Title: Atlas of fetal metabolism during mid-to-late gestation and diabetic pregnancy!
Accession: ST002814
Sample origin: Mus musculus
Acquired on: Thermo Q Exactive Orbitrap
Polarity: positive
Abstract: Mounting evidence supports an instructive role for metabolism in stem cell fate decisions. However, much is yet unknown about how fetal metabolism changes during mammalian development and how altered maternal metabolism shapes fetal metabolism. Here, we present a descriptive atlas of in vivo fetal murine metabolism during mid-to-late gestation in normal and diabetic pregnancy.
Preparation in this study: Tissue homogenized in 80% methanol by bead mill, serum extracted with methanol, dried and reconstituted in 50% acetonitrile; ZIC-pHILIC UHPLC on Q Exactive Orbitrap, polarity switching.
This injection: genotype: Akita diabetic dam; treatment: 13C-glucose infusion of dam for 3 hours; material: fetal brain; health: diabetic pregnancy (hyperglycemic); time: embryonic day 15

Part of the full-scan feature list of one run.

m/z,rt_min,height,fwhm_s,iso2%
102.0128,17.14,7.6e3,231,-
450.0076,17.14,7.0e3,182,-
260.9961,17.14,6.3e3,168,-
155.9894,17.14,5.8e3,136,-
174.0125,17.14,5.5e3,101,-
163.0744,17.14,4.6e3,63,-
585.9873,17.14,3.7e3,21,-
273.9584,17.19,5.5e4,210,-
199.9949,17.19,1.2e4,207,-
156.0019,17.19,8.1e3,153,-
178.9020,17.19,4.7e3,34,-
241.0843,17.19,4.6e3,59,-
124.0034,17.19,4.6e3,42,-
111.0802,17.25,3.7e3,31,-
418.8905,17.31,2.2e4,210,-
143.0695,17.31,5.3e3,59,-
445.1621,17.31,5.0e3,41,-
253.1460,17.31,4.3e3,45,-
143.0389,17.36,1.5e5,263,-
178.9677,17.36,1.1e4,143,-
356.0036,17.36,7.3e3,283,-
261.9444,17.36,5.7e3,164,-
165.1126,17.36,5.0e3,62,-
298.9578,17.36,4.6e3,38,-
113.0594,17.36,4.6e3,76,-
476.8489,17.36,4.3e3,38,-
213.0639,17.36,4.2e3,38,-
215.9723,17.42,9.7e3,178,-
359.9199,17.42,8.9e3,160,-
118.0816,17.42,4.3e3,41,-
212.1782,17.48,2.3e4,45,-
212.0143,17.48,2.0e4,28,-
136.9491,17.48,1.9e4,192,-
196.9659,17.48,1.2e4,175,-
173.1276,17.48,8.6e3,348,-
299.9546,17.48,4.2e3,28,-
219.9816,17.54,4.1e4,196,-
296.9242,17.54,3.5e4,146,-
195.9818,17.54,3.1e4,171,-
126.0521,17.54,1.6e4,231,-
378.8721,17.54,1.0e4,83,-
384.9029,17.54,8.4e3,97,-
438.8375,17.54,7.9e3,207,-
278.9262,17.54,6.1e3,66,-
338.8923,17.54,5.0e3,24,-
300.8953,17.54,4.8e3,42,-
212.0572,17.59,3.4e4,21,-
162.9282,17.59,3.4e4,217,-
162.0697,17.59,1.1e4,245,-
212.0676,17.59,1.1e4,104,-
218.8942,17.59,9.0e3,59,-
321.9110,17.59,5.8e3,122,-
340.0268,17.59,5.7e3,221,-
140.9583,17.59,5.2e3,90,-
159.1008,17.59,4.6e3,31,-
279.0915,17.59,4.5e3,38,-
177.0850,17.59,4.2e3,31,-
212.0739,17.65,1.7e4,45,-
166.9740,17.65,1.6e4,135,-
222.9450,17.65,7.4e3,221,-
458.8830,17.65,6.2e3,77,-
244.9010,17.65,4.9e3,28,-
180.9031,17.65,4.7e3,66,-
294.0543,17.65,4.1e3,24,-
258.9271,17.65,3.9e3,31,-
187.9439,17.71,9.5e3,52,-
215.0751,17.71,8.3e3,293,-
284.8653,17.71,5.3e3,18,-
240.9172,17.71,5.2e3,48,-
226.1062,17.71,4.2e3,17,-
120.9718,17.77,4.3e4,297,12
203.9547,17.77,3.3e4,280,-
340.9136,17.77,2.4e4,136,-
422.8620,17.77,1.5e4,66,-
524.8541,17.77,8.4e3,48,-
198.9607,17.77,7.9e3,73,-
300.9087,17.77,6.3e3,35,-
161.9980,17.77,5.6e3,59,-
214.9379,17.77,5.4e3,28,-
232.1167,17.77,4.7e3,35,-
256.0574,17.82,4.5e4,334,-
212.0635,17.82,2.7e4,14,-
362.8954,17.82,2.1e4,52,-
184.9603,17.82,1.8e4,76,-
406.8850,17.82,1.7e4,48,-
212.1166,17.82,1.1e4,35,-
528.8264,17.82,7.4e3,38,-
200.9497,17.82,6.7e3,48,-
252.0236,17.82,5.8e3,21,-
260.9104,17.82,5.3e3,45,-
272.0313,17.82,4.6e3,38,-
266.9130,17.82,4.5e3,32,-
186.9431,17.88,7.6e4,62,-
164.9292,17.88,4.7e4,62,-
218.9474,17.88,3.6e4,62,-
212.0109,17.88,2.5e4,24,-
262.9367,17.88,1.2e4,52,-
188.9405,17.88,1.1e4,59,-
306.9265,17.88,9.9e3,62,-
462.8553,17.88,6.2e3,48,-
202.9206,17.94,8.1e4,52,-
140.9707,17.94,6.3e4,76,-
226.9351,17.94,6.1e4,45,13
268.8917,17.94,5.2e4,38,-
296.0496,17.94,2.3e4,65,-
340.0392,17.94,1.6e4,52,-
284.9185,17.94,1.3e4,31,-
328.9080,17.94,1.3e4,35,-
306.9003,17.94,1.1e4,21,-
204.9215,17.94,9.3e3,48,-
264.9320,17.94,7.4e3,35,-
188.0263,17.94,5.6e3,38,-
100.0392,17.94,5.0e3,35,-
266.9209,17.94,4.7e3,17,-
134.0441,17.94,4.4e3,35,-
484.8924,18.00,5.7e4,28,-
292.9064,18.00,4.8e4,28,-
206.9423,18.00,4.7e4,52,-
180.9630,18.00,4.0e4,45,-
250.9315,18.00,2.9e4,31,-
308.8838,18.00,2.7e4,24,-
398.8702,18.00,2.4e4,24,-
226.9030,18.00,2.2e4,28,-
362.0208,18.00,2.1e4,31,-
186.9109,18.00,2.1e4,42,-
374.8548,18.00,2.0e4,28,-
402.0132,18.00,1.6e4,24,-
414.8473,18.00,1.4e4,24,-
266.8954,18.00,1.3e4,24,-
159.1677,18.00,1.2e4,66,-
424.0207,18.00,1.0e4,31,-
450.8480,18.00,7.9e3,17,-
480.8178,18.00,7.7e3,17,-
596.8313,18.00,6.8e3,14,-
139.0287,18.00,6.0e3,86,-
153.0499,18.00,5.0e3,31,-
310.9104,18.00,4.7e3,28,-
286.1993,18.00,4.7e3,35,-
212.1253,18.06,3.7e4,28,-
358.8777,18.06,3.1e4,24,-
312.9053,18.06,3.0e4,24,-
464.8419,18.06,2.2e4,21,-
356.8951,18.06,1.9e4,28,-
286.9264,18.06,1.6e4,28,-
530.8109,18.06,1.3e4,14,-
546.7895,18.06,1.0e4,17,-
570.8067,18.06,9.3e3,17,-
440.8754,18.06,8.4e3,35,-
612.8100,18.06,5.9e3,17,-
149.0589,18.06,5.3e3,17,-
378.8769,18.11,2.1e4,24,-
212.1368,18.11,1.0e4,38,-
506.8485,18.11,8.1e3,27,-
484.8412,18.11,7.6e3,17,-
220.1763,18.11,5.6e3,48,-
331.0001,18.11,5.1e3,49,-
158.1643,18.17,1.3e5,69,-
89.1074,18.17,9.6e4,301,-
212.0897,18.17,7.4e4,38,-
213.0930,18.17,2.2e4,69,-
444.8481,18.17,1.6e4,35,-
275.9118,18.17,8.4e3,24,-
122.0596,18.17,7.2e3,355,-
168.0428,18.17,6.5e3,149,-
198.0960,18.17,6.0e3,245,-
550.8089,18.17,5.9e3,31,-
112.0754,18.17,5.7e3,56,-
196.1168,18.17,5.7e3,38,-
142.0967,18.17,5.7e3,62,-
129.0905,18.17,5.1e3,121,-
193.1424,18.17,5.0e3,111,-
81.0172,18.17,4.9e3,125,-
424.8617,18.23,8.5e4,34,-
446.8435,18.23,7.5e4,31,-
621.8526,18.23,3.9e4,24,-
72.0811,18.23,2.3e4,294,-
579.8617,18.23,2.3e4,28,-
216.0652,18.23,2.1e4,66,-
559.8528,18.23,2.0e4,24,-
862.8083,18.23,1.9e4,28,-
760.7890,18.23,1.5e4,24,-
405.1969,18.23,1.4e4,48,-
528.8524,18.23,1.3e4,21,-
168.9205,18.23,1.1e4,31,-
717.3265,18.23,1.1e4,21,-
843.2993,18.23,9.4e3,17,-
678.7835,18.23,8.5e3,31,-
885.2912,18.23,8.2e3,14,-
537.8707,18.23,7.6e3,17,-
168.9369,18.23,7.3e3,20,-
497.8525,18.23,6.5e3,17,-
118.0052,18.23,6.2e3,34,-
118.0901,18.23,5.1e3,83,-
526.8800,18.29,1.4e5,34,-
632.8435,18.29,1.3e5,28,-
716.8252,18.29,1.2e5,28,-
548.8617,18.29,1.1e5,31,-
486.8618,18.29,1.1e5,31,-
800.8071,18.29,9.2e4,28,-
380.8721,18.29,8.3e4,31,-
570.8435,18.29,8.0e4,31,-
654.8252,18.29,7.8e4,28,-
464.8799,18.29,7.7e4,31,-
884.7892,18.29,7.4e4,28,-
674.8344,18.29,6.1e4,21,-
610.8618,18.29,5.9e4,31,-
694.8434,18.29,5.6e4,28,-
738.8069,18.29,4.9e4,28,-
758.8162,18.29,4.8e4,21,-
676.8069,18.29,4.6e4,28,-
968.7712,18.29,4.5e4,21,-
663.8434,18.29,4.2e4,28,-
769.8069,18.29,4.2e4,21,-
685.8252,18.29,4.1e4,21,-
842.7985,18.29,4.1e4,21,-
590.8524,18.29,4.0e4,24,-
822.7891,18.29,4.0e4,28,-
705.8343,18.29,3.9e4,21,-
592.8249,18.29,3.8e4,28,-
643.8342,18.29,3.8e4,21,-
778.8254,18.29,3.6e4,28,-
906.7709,18.29,3.5e4,24,-
727.8159,18.29,3.4e4,24,-
811.7982,18.29,3.4e4,21,-
926.7805,18.29,3.4e4,21,-
747.8255,18.29,3.2e4,21,-
698.7894,18.29,3.1e4,31,-
552.8070,18.29,3.0e4,28,-
853.7891,18.29,3.0e4,21,-
895.7801,18.29,2.8e4,21,-
789.8167,18.29,2.8e4,21,-
486.8355,18.29,2.6e4,28,-
128.9365,18.29,2.5e4,17,-
212.0321,18.29,2.4e4,93,-
937.7716,18.29,2.3e4,21,-
696.8165,18.29,2.3e4,21,-
530.8271,18.29,2.3e4,28,-
873.7989,18.29,2.1e4,14,-
612.8341,18.29,2.0e4,21,-
864.7796,18.29,1.8e4,21,-
831.8079,18.29,1.7e4,21,-
636.7902,18.29,1.7e4,24,-
780.7977,18.29,1.6e4,24,-
782.7712,18.29,1.6e4,31,-
665.8153,18.29,1.6e4,21,-
990.7531,18.29,1.6e4,21,-
581.8347,18.29,1.3e4,17,-
801.3092,18.29,1.3e4,21,-
128.9571,18.29,1.3e4,31,-
915.7908,18.29,1.2e4,21,-
707.8073,18.29,1.1e4,21,-
759.3178,18.29,1.1e4,21,-
517.8620,18.29,1.0e4,21,-
728.3172,18.29,9.1e3,21,-
844.7709,18.29,8.2e3,17,-
592.7984,18.29,7.6e3,17,-
812.2996,18.29,7.5e3,14,-
959.7537,18.29,7.4e3,14,-
219.0977,18.29,6.8e3,27,-
615.7936,18.29,6.1e3,17,-
385.1444,18.29,5.6e3,21,-
174.1480,18.29,5.6e3,195,-
380.8979,18.34,1.7e5,38,-
274.9343,18.34,1.7e5,28,-
340.8797,18.34,1.6e5,34,-
402.8798,18.34,1.2e5,34,-
358.9161,18.34,1.1e5,38,-
252.9267,18.34,7.2e4,31,-
212.9345,18.34,6.8e4,24,-
508.8436,18.34,3.9e4,28,-
142.0048,18.34,3.6e4,87,-
442.8980,18.34,3.5e4,38,-
208.9373,18.34,3.3e4,34,-
614.8077,18.34,3.0e4,28,-
601.8435,18.34,2.9e4,28,-
228.9496,18.34,2.3e4,79,-
128.9579,18.34,2.0e4,21,-
979.7622,18.34,1.9e4,21,-
147.9972,18.34,1.7e4,24,-
358.8904,18.34,1.7e4,28,-
946.7903,18.34,1.5e4,28,-
675.3360,18.34,1.5e4,21,-
128.9915,18.34,1.4e4,21,-
928.7516,18.34,1.2e4,21,-
791.7879,18.34,1.1e4,14,-
948.7611,18.34,1.1e4,17,-
720.7716,18.34,1.1e4,28,-
623.8249,18.34,1.1e4,17,-
128.9465,18.34,1.0e4,24,-
658.7704,18.34,9.9e3,17,-
539.8430,18.34,9.5e3,17,-
749.7977,18.34,9.4e3,14,-
804.7529,18.34,9.3e3,24,-
633.3452,18.34,8.8e3,14,-
686.3274,18.34,7.7e3,14,-
718.7966,18.34,6.5e3,14,-
84.0445,18.34,5.1e3,142,-
106.9713,18.40,2.0e5,24,-
105.0421,18.40,2.4e4,28,-
257.0979,18.40,1.4e4,38,-
143.9840,18.40,1.3e4,31,-
976.7584,18.40,7.5e3,17,-
300.2000,18.40,5.6e3,308,-
128.9685,18.46,2.7e4,21,-
724.8111,18.46,1.7e4,14,-
766.8026,18.46,1.7e4,14,-
640.8298,18.46,1.6e4,14,-
693.8118,18.46,1.5e4,10,-
598.8393,18.46,1.4e4,21,-
892.7764,18.46,1.3e4,14,-
808.7942,18.46,1.3e4,17,-
850.7853,18.46,1.3e4,17,-
819.7845,18.46,1.3e4,14,-
777.7937,18.46,1.1e4,14,-
651.8205,18.46,1.1e4,24,-
165.0111,18.46,6.7e3,21,-
129.0653,18.46,4.8e3,76,-
648.8170,18.52,3.3e4,14,-
732.7987,18.52,3.1e4,14,-
564.8355,18.52,2.7e4,14,-
396.8458,18.52,2.6e4,14,-
502.8355,18.52,2.4e4,14,-
462.8172,18.52,1.9e4,14,-
626.8352,18.52,1.5e4,14,-
250.8901,18.57,1.8e5,14,-
312.8899,18.57,9.5e4,17,-
334.8717,18.57,8.6e4,17,-
290.8822,18.57,8.1e4,17,-
542.8536,18.57,5.0e4,17,-
396.8717,18.57,4.7e4,17,-
356.8534,18.57,4.5e4,17,-
228.9084,18.57,2.9e4,17,-
418.8537,18.57,2.8e4,14,-
186.9170,18.57,2.8e4,17,-
374.8900,18.57,2.3e4,17,-
480.8539,18.57,2.2e4,14,-
268.9004,18.57,1.8e4,17,-
84.9113,18.57,1.8e4,28,-
224.9110,18.57,1.7e4,17,-
144.9455,18.57,1.6e4,21,-
86.9087,18.57,6.8e3,14,-
266.8638,18.63,1.5e5,17,-
328.8637,18.63,7.0e4,17,-
350.8455,18.63,5.7e4,14,-
306.8560,18.63,5.2e4,14,-
412.8454,18.63,3.4e4,14,-
290.9082,18.63,3.1e4,21,-
222.9159,18.63,1.3e4,14,-
228.0053,18.63,1.0e4,44,-
112.9794,18.63,6.7e3,17,-
366.8194,18.69,4.4e4,17,-
590.7752,18.69,4.2e4,17,-
322.8300,18.69,3.7e4,27,-
428.8193,18.69,3.7e4,14,-
628.7311,18.69,3.1e4,17,-
268.8619,18.69,2.2e4,17,-
272.0312,18.69,2.2e4,34,-
528.7749,18.69,1.9e4,17,-
490.8193,18.69,1.6e4,17,-
404.7751,18.69,1.4e4,34,-
466.7753,18.69,1.2e4,14,-
284.8744,18.69,1.1e4,14,-
308.8798,18.69,8.1e3,17,-
164.0909,18.69,6.3e3,17,-
344.8376,18.75,7.8e4,27,-
202.8908,18.75,5.3e4,34,-
80.9539,18.75,4.6e4,34,-
306.8821,18.75,4.3e4,31,-
728.6857,18.75,2.3e4,13,-
346.8356,18.75,1.9e4,27,-
446.7912,18.75,1.4e4,34,-
124.9431,18.75,1.2e4,34,-
122.9450,18.80,1.3e5,41,-
606.7491,18.80,5.1e4,34,-
444.7934,18.80,4.7e4,30,-
382.7933,18.80,4.5e4,30,-
644.7047,18.80,3.8e4,41,-
160.9216,18.80,2.4e4,27,-
544.7492,18.80,2.3e4,27,-
160.8949,18.80,2.3e4,27,-
94.9186,18.80,2.3e4,13,-
406.8378,18.80,2.2e4,27,-
506.7934,18.80,2.1e4,30,-
608.7474,18.80,2.1e4,27,-
646.7029,18.80,1.5e4,44,-
384.7913,18.80,1.4e4,24,-
828.6410,18.80,1.4e4,24,-
160.9546,18.80,1.3e4,20,-
582.7046,18.80,1.3e4,44,-
682.6597,18.80,1.1e4,44,-
652.6904,18.80,1.1e4,41,-
634.7116,18.80,1.1e4,17,-
764.6331,18.80,8.2e3,31,-
78.9482,18.80,6.2e3,17,-
282.8377,18.86,1.7e5,30,-
244.8821,18.86,4.1e4,31,-
744.6599,18.86,2.9e4,37,-
94.9391,18.86,2.8e4,27,-
160.9078,18.86,2.5e4,27,-
222.9006,18.86,1.9e4,27,-
